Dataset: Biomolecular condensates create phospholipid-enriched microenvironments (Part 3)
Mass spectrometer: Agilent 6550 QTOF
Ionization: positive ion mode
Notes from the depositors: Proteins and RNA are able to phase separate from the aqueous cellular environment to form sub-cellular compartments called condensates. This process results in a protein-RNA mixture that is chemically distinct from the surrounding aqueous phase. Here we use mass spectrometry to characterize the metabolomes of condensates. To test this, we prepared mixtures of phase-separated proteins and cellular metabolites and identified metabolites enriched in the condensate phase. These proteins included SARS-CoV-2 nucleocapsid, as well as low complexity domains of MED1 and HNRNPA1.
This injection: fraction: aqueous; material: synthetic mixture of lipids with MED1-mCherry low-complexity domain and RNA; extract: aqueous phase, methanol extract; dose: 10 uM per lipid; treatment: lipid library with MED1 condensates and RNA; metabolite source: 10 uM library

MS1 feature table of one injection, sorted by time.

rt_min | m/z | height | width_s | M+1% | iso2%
25.82 | 215.095 | 6.5e3 | 9 | - | -
25.84 | 273.214 | 1.7e4 | 26 | - | -
25.84 | 645.125 | 1.5e4 | 29 | - | -
25.84 | 275.232 | 1.2e4 | 8 | - | -
25.84 | 335.149 | 8.2e3 | 11 | - | -
25.85 | 203.141 | 2.2e4 | 7 | - | -
25.85 | 223.125 | 1.5e4 | 9 | - | -
25.85 | 331.189 | 1.1e4 | 39 | - | -
25.85 | 181.086 | 8.0e3 | 14 | - | -
25.85 | 314.199 | 7.1e3 | 7 | - | -
25.85 | 246.170 | 6.2e3 | 8 | - | -
25.85 | 638.099 | 5.9e3 | 7 | - | -
25.87 | 299.163 | 3.5e4 | 47 | - | -
25.87 | 224.130 | 3.4e4 | 47 | - | -
25.87 | 239.128 | 2.4e4 | 11 | - | -
25.87 | 273.221 | 1.7e4 | 47 | - | -
25.87 | 256.191 | 1.4e4 | 45 | - | -
25.87 | 159.103 | 8.1e3 | 9 | - | -
25.87 | 185.119 | 7.3e3 | 14 | - | -
25.87 | 193.159 | 6.9e3 | 14 | - | -
25.87 | 101.060 | 6.7e3 | 11 | - | -
25.89 | 314.091 | 1.8e4 | 24 | - | -
25.89 | 229.082 | 1.4e4 | 28 | - | -
25.89 | 280.191 | 9.0e3 | 16 | - | -
25.89 | 300.161 | 8.4e3 | 22 | - | -
25.89 | 317.054 | 7.8e3 | 44 | - | -
25.90 | 179.072 | 1.8e4 | 47 | - | -
25.90 | 123.045 | 1.8e4 | 47 | - | -
25.90 | 245.190 | 1.4e4 | 50 | - | -
25.90 | 253.216 | 1.3e4 | 47 | - | -
25.90 | 229.089 | 1.3e4 | 47 | - | -
25.90 | 250.189 | 9.6e3 | 20 | - | -
25.90 | 241.180 | 8.7e3 | 20 | - | -
25.90 | 187.134 | 8.5e3 | 13 | - | -
25.90 | 344.213 | 8.1e3 | 12 | - | -
25.90 | 305.271 | 8.1e3 | 9 | - | -
25.90 | 143.079 | 7.1e3 | 14 | - | -
25.90 | 348.186 | 6.9e3 | 11 | - | -
25.90 | 263.164 | 6.8e3 | 8 | - | -
25.90 | 169.122 | 6.4e3 | 19 | - | -
25.92 | 344.109 | 2.7e4 | 24 | - | -
25.92 | 163.070 | 2.3e4 | 24 | - | -
25.92 | 353.231 | 1.5e4 | 18 | - | -
25.92 | 233.185 | 1.4e4 | 23 | - | -
25.92 | 253.210 | 1.4e4 | 25 | - | -
25.92 | 386.250 | 1.1e4 | 18 | - | -
25.92 | 229.174 | 1.0e4 | 25 | - | -
25.92 | 159.097 | 8.2e3 | 23 | - | -
25.92 | 266.251 | 8.1e3 | 11 | - | -
25.92 | 268.122 | 6.6e3 | 12 | - | -
25.94 | 163.034 | 3.5e4 | 24 | - | -
25.94 | 183.096 | 2.2e4 | 24 | - | -
25.94 | 207.169 | 1.8e4 | 23 | - | -
25.94 | 247.200 | 1.5e4 | 25 | - | -
25.94 | 358.218 | 1.4e4 | 25 | - | -
25.94 | 331.182 | 1.1e4 | 21 | - | -
25.94 | 268.222 | 1.1e4 | 26 | - | -
25.94 | 179.138 | 1.0e4 | 27 | - | -
25.94 | 170.084 | 9.2e3 | 23 | - | -
25.94 | 330.221 | 9.1e3 | 9 | - | -
25.94 | 285.212 | 8.4e3 | 15 | - | -
25.94 | 183.132 | 8.3e3 | 20 | - | -
25.94 | 99.075 | 7.7e3 | 12 | - | -
25.94 | 187.128 | 7.4e3 | 11 | - | -
25.94 | 193.153 | 7.2e3 | 10 | - | -
25.95 | 347.183 | 3.3e4 | 47 | - | -
25.95 | 314.097 | 1.8e4 | 47 | - | -
25.95 | 254.148 | 1.3e4 | 47 | - | -
25.95 | 264.243 | 1.1e4 | 12 | - | -
25.95 | 143.108 | 1.0e4 | 20 | - | -
25.95 | 122.098 | 1.0e4 | 20 | - | -
25.95 | 217.159 | 9.6e3 | 39 | - | -
25.95 | 183.139 | 8.3e3 | 15 | - | -
25.95 | 292.276 | 7.8e3 | 15 | - | -
25.95 | 317.058 | 7.7e3 | 15 | - | -
25.95 | 298.204 | 7.6e3 | 18 | - | -
25.95 | 233.117 | 7.5e3 | 14 | - | -
25.95 | 103.040 | 6.4e3 | 11 | - | -
25.97 | 296.212 | 3.6e4 | 23 | - | -
25.97 | 285.165 | 3.0e4 | 24 | - | -
25.97 | 123.039 | 1.8e4 | 25 | - | -
25.97 | 179.065 | 1.8e4 | 25 | - | -
25.97 | 109.096 | 1.8e4 | 25 | - | -
25.97 | 287.230 | 1.7e4 | 25 | - | -
25.97 | 254.142 | 1.4e4 | 25 | - | -
25.97 | 111.076 | 1.2e4 | 21 | - | -
25.97 | 275.160 | 1.2e4 | 21 | - | -
25.97 | 251.123 | 1.2e4 | 23 | - | -
25.97 | 264.237 | 1.1e4 | 26 | - | -
25.97 | 223.091 | 1.1e4 | 22 | - | -
25.97 | 255.188 | 9.3e3 | 24 | - | -
25.97 | 250.219 | 9.2e3 | 15 | - | -
25.97 | 267.263 | 7.8e3 | 15 | - | -
25.97 | 139.106 | 7.5e3 | 13 | - | -
25.97 | 218.133 | 7.1e3 | 6 | - | -
25.97 | 256.122 | 6.9e3 | 14 | - | -
25.99 | 299.157 | 3.7e4 | 25 | - | -
25.99 | 155.065 | 3.5e4 | 25 | - | -
25.99 | 239.121 | 2.3e4 | 12 | - | -
25.99 | 303.195 | 2.3e4 | 25 | - | -
